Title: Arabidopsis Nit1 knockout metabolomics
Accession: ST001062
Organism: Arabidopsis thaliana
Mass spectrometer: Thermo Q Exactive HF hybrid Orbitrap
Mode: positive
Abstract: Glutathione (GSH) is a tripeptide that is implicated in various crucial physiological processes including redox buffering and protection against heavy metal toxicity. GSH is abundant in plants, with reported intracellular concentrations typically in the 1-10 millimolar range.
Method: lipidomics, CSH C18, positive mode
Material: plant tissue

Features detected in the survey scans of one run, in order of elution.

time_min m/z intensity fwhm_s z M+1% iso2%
3.46 443.307 4.8e5 4 - - -
3.46 412.288 4.8e5 6 - - -
3.47 772.549 3.4e6 5 1 43 -
3.47 771.538 1.6e6 3 - - -
3.47 425.295 1.1e6 4 - - -
3.47 953.581 1.0e6 3 1 19 -
3.47 787.497 8.3e5 2 1 53 -
3.47 406.776 6.4e5 2 - - -
3.47 724.492 6.1e5 2 - - -
3.47 831.523 5.1e5 2 - - -
3.47 259.191 4.7e6 2 1 12 -
3.47 241.180 1.4e6 2 - - -
3.47 129.055 1.3e6 2 - - -
3.47 472.436 1.2e6 2 - - -
3.47 571.931 9.3e5 2 - - -
3.47 354.337 8.7e5 2 - - -
3.47 883.463 8.4e5 3 1 51 -
3.47 456.369 4.9e5 1 - - -
3.48 214.106 5.5e5 19 - - -
3.49 848.581 4.4e6 3 1 50 -
3.49 770.534 3.7e6 3 - - -
3.49 798.564 2.8e6 3 1 43 -
3.49 806.539 2.7e6 5 1 44 -
3.49 850.596 2.3e6 6 - - -
3.49 550.418 2.1e6 2 - - -
3.49 584.422 1.9e6 2 - - -
3.49 823.568 9.3e5 6 - - -
3.49 549.918 6.6e5 2 - - -
3.49 824.542 6.5e5 2 1 61 -
3.49 214.127 6.1e5 2 - - -
3.49 486.431 4.8e5 2 - - -
3.49 855.503 3.7e6 2 - - -
3.49 861.480 3.6e6 3 1 46 17
3.49 782.542 2.2e6 2 1 54 -
3.49 163.133 1.8e6 69 - - -
3.49 613.483 1.2e6 2 1 51 -
3.49 877.486 1.1e6 2 1 51 -
3.49 826.568 8.9e5 2 1 65 -
3.49 762.518 8.2e5 2 - - -
3.49 754.503 7.2e5 2 - - -
3.49 712.492 7.0e5 2 - - -
3.49 583.415 6.0e5 2 - - -
3.49 775.536 5.5e5 2 1 57 -
3.49 780.520 5.5e5 3 - - -
3.49 381.352 5.3e5 2 - - -
3.50 796.550 2.3e6 2 1 50 -
3.50 527.404 1.0e6 2 2 59 -
3.50 443.389 6.8e5 2 - - -
3.50 421.781 6.7e5 3 2 57 -
3.51 774.565 3.0e6 2 1 50 12
3.51 782.499 2.3e6 2 1 54 14
3.51 816.536 1.1e6 2 1 38 9
3.51 593.458 1.0e6 2 1 49 -
3.51 335.258 8.8e5 3 - - -
3.51 413.784 6.7e5 3 2 42 -
3.51 765.472 5.4e5 2 1 42 -
3.51 760.490 3.2e6 3 1 46 11
3.51 557.421 2.6e6 2 1 35 7
3.51 298.311 2.5e6 3 1 21 -
3.51 815.528 1.3e6 3 - - -
3.51 764.533 1.0e6 3 1 41 -
3.51 337.274 8.9e5 2 - - -
3.51 403.771 8.1e5 4 1 17 -
3.51 505.390 7.8e5 3 2 50 -
3.51 306.279 7.1e5 3 1 22 -
3.51 787.453 7.0e5 2 - - -
3.51 477.410 6.5e5 2 - - -
3.51 304.264 6.4e5 3 - - -
3.51 757.430 5.5e5 2 1 41 -
3.52 214.078 1.4e6 29 - - -
3.53 415.357 4.7e6 2 1 31 5
3.53 312.326 1.8e6 2 1 20 -
3.53 832.571 1.8e6 2 1 43 -
3.53 301.141 2.7e6 3 1 16 -
3.53 813.513 2.0e6 3 1 54 -
3.53 413.267 1.9e6 3 1 30 -
3.53 368.426 1.1e6 2 1 31 -
3.53 483.377 5.9e5 2 2 43 -
3.54 214.080 1.7e6 10 - - -
3.55 141.001 3.8e6 25 - - -
3.55 772.490 3.5e6 2 1 45 13
3.55 847.475 1.9e6 2 1 45 32
3.56 884.602 2.0e6 3 1 50 19
3.56 842.517 1.5e6 2 1 54 54
3.56 409.379 9.1e5 2 1 26 -
3.56 187.624 7.8e5 3 - - -
3.56 770.533 6.4e5 3 1 50 -
3.56 479.374 6.2e5 2 1 34 -
3.56 214.074 4.9e5 7 - - -
3.56 187.629 4.9e5 2 - - -
3.56 772.549 6.7e5 2 1 58 -
3.57 231.642 2.2e6 2 2 17 -
3.57 335.258 1.8e6 2 1 18 -
3.57 307.227 1.6e6 2 - - -
3.57 828.539 1.4e6 3 1 54 18
3.57 231.649 1.4e6 2 - - -
3.57 947.513 1.2e6 3 1 57 19
3.57 567.441 1.2e6 2 - - -
3.57 231.893 1.2e6 2 - - -
3.57 954.616 1.1e6 3 1 51 -
3.57 816.539 8.9e5 3 - - -
3.57 782.535 8.3e5 3 1 39 -
3.57 231.900 7.7e5 2 - - -
3.57 232.881 7.3e5 3 - - -
3.57 747.505 6.1e5 2 - - -
3.57 685.443 6.0e5 2 - - -
3.58 408.773 7.2e5 3 2 56 -
3.58 586.434 5.1e5 4 - - -
3.59 840.545 7.5e5 5 1 52 -
3.59 812.505 1.7e6 2 1 53 -
3.59 364.358 1.5e6 2 1 29 -
3.59 494.384 1.5e6 3 1 37 -
3.59 160.076 1.2e6 2 - - -
3.59 800.545 8.0e5 2 1 78 -
3.59 789.512 6.9e5 3 - - -
3.59 812.579 5.7e5 2 1 68 -
3.59 700.492 5.3e5 2 - - -
3.60 473.318 2.8e6 2 1 30 -
3.60 414.270 7.2e5 5 1 9 -
3.60 560.423 5.3e5 2 - - -
3.60 794.534 4.7e5 3 - - -
3.61 324.217 1.6e6 6 - - -
3.61 324.326 7.3e5 2 - - -
3.61 495.489 6.5e5 2 1 44 -
3.61 791.564 5.9e5 3 - - -
3.61 490.345 4.9e5 2 1 33 -
3.61 597.413 2.7e6 3 1 44 10
3.61 784.514 1.4e6 2 1 44 -
3.61 592.458 1.3e6 3 1 43 -
3.61 395.368 1.2e6 2 1 42 -
3.61 595.473 8.7e5 2 1 39 -
3.61 789.469 6.2e5 3 1 68 -
3.61 1171.837 5.3e5 2 1 71 30
3.62 774.565 2.6e6 3 1 46 15
3.63 351.269 4.9e6 2 1 27 -
3.63 806.508 2.8e6 2 1 43 15
3.63 842.555 2.1e6 4 1 44 13
3.63 845.503 1.8e6 3 1 54 11
3.63 187.062 9.2e5 34 - - -
3.63 694.503 8.4e5 3 1 38 -
3.63 811.464 7.8e5 2 1 42 -
3.63 463.379 5.9e5 2 - - -
3.63 188.055 5.2e5 34 - - -
3.63 864.537 4.7e5 3 1 47 -
3.64 301.141 3.0e6 5 1 19 -
3.64 413.267 2.4e6 5 - - -
3.64 708.461 1.6e6 2 1 43 -
3.64 826.597 1.0e6 4 1 57 -
3.64 617.442 7.2e5 2 1 37 -
3.64 856.607 7.0e5 2 1 49 -
3.64 657.435 6.3e5 2 - - -
3.64 732.482 6.0e5 3 1 54 -
3.64 533.384 5.9e5 2 1 48 -
3.64 430.804 5.4e5 5 2 74 -
3.64 801.459 5.4e5 4 1 41 -
3.66 762.516 3.3e6 3 1 50 -
3.66 818.551 5.3e5 2 - - -
3.66 545.457 3.1e6 2 1 39 -
3.66 832.526 3.0e6 2 1 44 18
3.66 383.400 2.8e6 3 1 29 -
3.66 822.514 2.2e6 2 1 41 -
3.66 770.533 1.9e6 2 1 52 -
3.66 827.469 1.5e6 2 1 48 -
3.66 810.527 1.4e6 3 1 38 21
3.66 300.145 1.2e6 34 - - -
3.66 688.492 1.1e6 2 1 44 -
3.66 805.487 1.1e6 2 - - -
3.66 479.374 8.7e5 2 1 31 -
3.66 398.374 8.3e5 3 1 31 -
3.66 955.593 7.9e5 3 1 41 -
3.66 394.776 7.7e5 3 - - -
3.66 393.291 7.6e5 17 - - -
3.66 794.532 7.3e5 2 1 35 -
3.66 828.540 6.8e5 3 - - -
3.66 837.480 6.6e5 2 1 60 -
3.66 804.539 5.7e5 2 1 46 -
3.66 242.121 5.7e5 35 - - -
3.66 680.511 5.7e5 2 - - -
3.66 849.452 5.5e5 2 - - -
3.66 816.575 5.4e5 2 - - -
3.66 209.081 5.4e5 5 - - -
3.66 567.420 4.7e5 7 - - -
3.67 950.637 2.7e6 2 1 65 20
3.67 321.315 2.0e6 2 1 25 -
3.67 410.778 1.5e6 3 2 60 -
3.67 776.523 1.5e6 2 1 49 -
3.67 355.368 1.4e6 2 1 23 -
3.67 168.916 7.4e5 2 - - -
3.67 853.485 6.1e5 3 1 74 -
3.67 476.329 4.7e5 2 - - -
3.68 820.550 2.8e6 3 1 44 21
3.68 697.659 2.0e6 2 1 48 12
3.68 848.530 1.5e6 3 1 39 -
3.68 571.473 1.5e6 3 1 39 -
3.68 571.437 1.4e6 2 1 42 -
3.68 382.380 1.2e6 3 1 21 -
3.68 800.543 7.2e5 3 1 50 -
3.68 831.502 5.8e5 3 - - -
3.68 569.457 5.1e5 5 1 52 -
3.69 432.384 4.9e5 3 1 20 -
3.69 774.565 3.7e6 3 1 42 -
3.69 845.503 8.7e5 3 1 53 -
3.69 796.547 7.5e5 2 1 56 -
3.69 952.600 6.2e5 3 1 67 -
3.69 840.545 6.1e5 3 1 58 -
3.69 607.494 4.7e5 2 - - -
3.70 783.479 2.8e6 2 1 42 9
3.70 778.524 2.3e6 2 1 40 14
3.70 589.483 2.3e6 2 1 40 9
3.70 425.802 2.1e6 5 2 61 -
3.70 395.368 2.0e6 4 1 29 -
3.70 957.556 1.7e6 3 1 54 15
3.70 786.574 1.6e6 2 1 53 10
3.70 714.508 1.3e6 3 1 30 -
3.70 890.588 8.7e5 2 1 42 -
3.70 813.513 8.0e5 3 1 50 -
3.70 366.264 8.0e5 24 - - -
3.70 805.461 6.6e5 2 1 47 -
3.70 413.378 6.0e5 4 1 33 -
3.70 834.550 5.0e5 2 1 43 41
3.71 769.486 1.4e6 2 1 42 12
3.71 758.498 1.1e6 5 1 42 14
3.71 435.347 7.7e5 2 - - -
3.71 786.506 7.4e5 3 - - -
3.71 787.502 6.1e5 3 1 31 -
3.72 879.721 1.8e6 2 1 64 -
3.72 451.355 1.3e6 2 1 25 -
3.72 492.382 8.6e5 2 1 28 -
3.72 510.356 7.7e5 3 1 35 -
3.72 302.145 4.7e5 2 - - -
3.72 824.581 4.7e5 6 - - -
3.73 940.600 4.8e6 2 1 62 20
3.73 945.556 4.1e6 2 1 53 16
3.73 863.496 3.8e6 2 1 52 17
3.73 130.065 3.7e6 2 1 8 -
3.73 505.401 2.5e6 2 1 29 4
3.73 798.565 1.4e6 6 1 43 -
3.73 401.784 1.3e6 4 2 43 -
3.73 409.781 1.1e6 3 2 47 -
3.73 806.535 1.0e6 3 1 39 -
3.73 814.560 8.3e5 3 1 47 -
3.73 885.477 8.1e5 2 1 68 -
3.73 281.165 6.7e5 35 - - -
3.73 492.405 6.1e5 3 1 48 -
3.73 474.431 5.7e5 2 - - -
3.73 782.534 5.1e5 6 1 54 -
3.74 236.168 2.2e6 56 - - -
3.74 776.523 8.8e5 6 1 50 -
3.74 816.538 8.0e5 4 - - -
3.74 810.563 6.0e5 5 1 52 -
3.74 730.502 1.2e6 3 1 51 -
3.74 131.163 1.1e6 21 - - -
3.74 403.300 4.8e5 3 1 38 -
3.75 857.519 3.3e6 3 - - -
3.75 879.501 2.3e6 3 1 50 14
3.75 214.074 6.0e5 7 - - -
3.75 533.414 4.6e5 2 1 45 -
3.76 389.135 2.0e6 2 1 21 -
3.76 726.508 1.5e6 4 1 46 11
3.76 860.601 1.0e6 4 1 40 15
3.76 613.426 9.1e5 2 1 32 -
3.76 567.421 7.8e5 4 - - -
3.76 667.432 7.0e5 3 1 41 -
3.76 646.445 4.9e5 2 1 42 -
3.76 817.543 4.7e5 6 - - -
3.77 767.471 2.9e6 3 1 51 -
3.77 772.550 2.2e6 3 1 47 -
3.77 337.274 2.2e6 2 1 31 -
3.77 409.329 2.1e6 3 1 25 -
3.77 306.279 1.6e6 2 1 25 -
3.77 404.374 1.5e6 3 1 24 -
3.77 387.347 1.2e6 3 1 26 -
3.77 784.512 1.0e6 3 1 56 -
3.77 206.090 8.3e5 35 - - -
3.77 722.513 6.9e5 2 1 54 -
3.77 519.405 6.2e5 2 1 38 -
3.77 408.773 5.6e5 4 2 50 -
3.77 757.551 5.4e5 2 1 51 -
3.77 808.550 2.7e6 6 1 53 -
3.77 404.778 1.7e6 4 2 46 -
3.78 383.368 3.3e6 3 1 30 5
3.78 580.458 2.9e6 3 1 37 12
3.78 585.412 1.9e6 3 1 34 -
3.78 820.522 6.5e5 2 1 45 -
3.78 1147.836 4.8e5 3 1 72 -
3.79 559.436 2.0e6 2 1 43 10
3.79 214.080 1.3e6 8 - - -
3.80 759.445 7.0e5 2 1 42 -
3.80 766.549 6.7e5 2 1 57 -
3.80 312.326 6.5e5 2 - - -
3.80 559.473 5.4e5 2 1 42 -
3.80 715.432 2.3e6 4 1 37 9
3.80 782.498 1.5e6 4 1 46 -
3.80 770.534 5.7e5 3 1 42 -
3.80 737.415 4.8e5 3 1 37 -
3.80 836.530 4.6e5 2 1 37 -
3.81 214.106 5.2e5 11 - - -
3.82 216.095 8.8e5 24 - - -
3.82 159.030 7.7e5 11 - - -
3.82 160.023 5.4e5 11 - - -
3.83 774.505 5.0e6 2 1 49 -
3.83 441.298 4.8e6 4 1 28 5
3.83 464.374 4.1e6 5 1 36 5
3.83 884.556 2.5e6 2 1 41 19
3.83 506.421 2.4e6 6 1 36 3
3.83 592.458 2.2e6 2 1 40 -
3.83 804.539 1.6e6 2 1 44 25
3.83 395.367 1.5e6 2 1 32 -
3.83 188.127 1.5e6 2 - - -
3.83 597.414 1.5e6 2 1 41 -
3.83 712.483 1.4e6 5 - - -
3.83 188.133 9.2e5 2 - - -
3.83 463.354 7.2e5 4 1 30 -
3.83 188.378 7.0e5 2 - - -
3.83 520.437 6.1e5 5 1 33 -
3.83 187.058 5.9e5 11 - - -
3.83 188.384 4.7e5 2 - - -
3.84 816.577 1.1e6 2 1 50 -
3.84 949.529 8.2e5 2 - - -
3.84 200.074 7.6e5 41 - - -
3.84 232.146 5.0e5 2 - - -
3.85 588.471 2.4e6 2 - - -
3.85 159.011 5.7e5 10 - - -
3.85 209.081 4.6e5 2 - - -
3.86 693.450 1.4e6 3 1 42 -
3.86 800.581 1.2e6 4 - - -
3.86 830.555 1.2e6 2 - - -
3.86 798.567 7.5e5 2 - - -
3.86 792.565 4.7e6 2 1 45 -
3.87 791.541 3.3e6 4 - - -
3.87 333.242 1.7e6 3 - - -
3.87 146.611 1.5e6 3 - - -
3.87 469.280 1.4e6 3 - - -
3.87 128.062 1.4e6 3 - - -
3.87 461.326 1.3e6 3 - - -
3.88 729.492 4.7e6 3 1 47 -
3.88 475.342 2.0e6 3 - - -
3.88 753.310 1.9e6 2 - - -
3.88 776.006 1.7e6 2 - - -
3.88 146.614 9.5e5 2 - - -
3.88 146.360 3.8e6 3 - - -
3.88 146.364 2.8e6 3 - - -
3.88 233.190 2.6e6 2 - - -
3.88 353.269 1.8e6 2 - - -
3.88 834.613 1.7e6 4 - - -
3.88 515.374 1.4e6 2 - - -
3.88 129.070 5.2e5 3 - - -
3.89 337.274 2.5e6 4 - - -
3.89 602.477 1.6e6 3 - - -
3.89 215.179 7.1e5 2 - - -
3.90 309.242 2.3e6 3 - - -
3.90 305.211 1.5e6 3 - - -
3.90 489.357 1.4e6 2 - - -
3.91 184.073 2.4e6 3 - - -
3.92 194.888 4.8e6 3 - - -
3.92 778.142 1.2e6 1 - - -
3.94 238.900 4.7e6 3 - - -
3.94 595.474 4.2e6 6 1 54 -
3.94 238.908 3.0e6 3 - - -
3.94 153.368 1.0e6 3 - - -
3.94 153.371 6.1e5 2 - - -
3.94 775.537 2.0e6 3 1 75 -
3.94 827.600 1.2e6 3 - - -
3.96 982.645 1.3e6 3 1 64 -
3.96 413.801 1.2e6 2 2 48 -
3.96 664.492 8.1e5 2 - - -
3.96 630.510 7.5e5 4 - - -
3.96 822.566 3.8e6 2 1 44 15
3.96 710.476 3.5e6 5 - - -
3.96 826.596 2.9e6 3 - - -
3.96 591.499 2.6e6 1 1 30 -
3.96 411.786 2.1e6 2 2 40 -
3.96 785.553 1.6e6 2 - - -
3.96 208.638 1.1e6 2 - - -
3.96 392.778 8.1e5 2 - - -
3.96 208.882 7.3e5 2 - - -
3.96 774.565 6.9e5 2 - - -
3.96 359.316 5.8e5 4 - - -
3.96 852.610 5.2e5 2 - - -
3.97 752.531 5.0e6 2 1 49 16
3.97 208.631 1.8e6 2 - - -
3.97 808.549 1.5e6 2 - - -
3.97 792.527 1.1e6 2 1 58 -
3.98 445.368 6.2e5 2 - - -
3.98 716.525 5.3e5 2 - - -
3.98 216.096 8.6e5 3 - - -
3.99 190.125 3.7e6 4 - - -
3.99 142.865 2.7e6 3 - - -
3.99 190.130 2.5e6 4 - - -
3.99 142.869 1.8e6 4 - - -
3.99 190.375 1.6e6 4 - - -
3.99 415.225 1.2e6 3 - - -
3.99 143.116 1.1e6 3 - - -
3.99 190.381 9.5e5 4 - - -
3.99 185.868 9.0e5 3 - - -
3.99 143.120 7.2e5 4 - - -
3.99 858.623 6.0e5 2 - - -
3.99 185.873 5.8e5 3 - - -
3.99 447.251 5.2e5 3 - - -
4.00 311.259 1.1e6 3 - - -
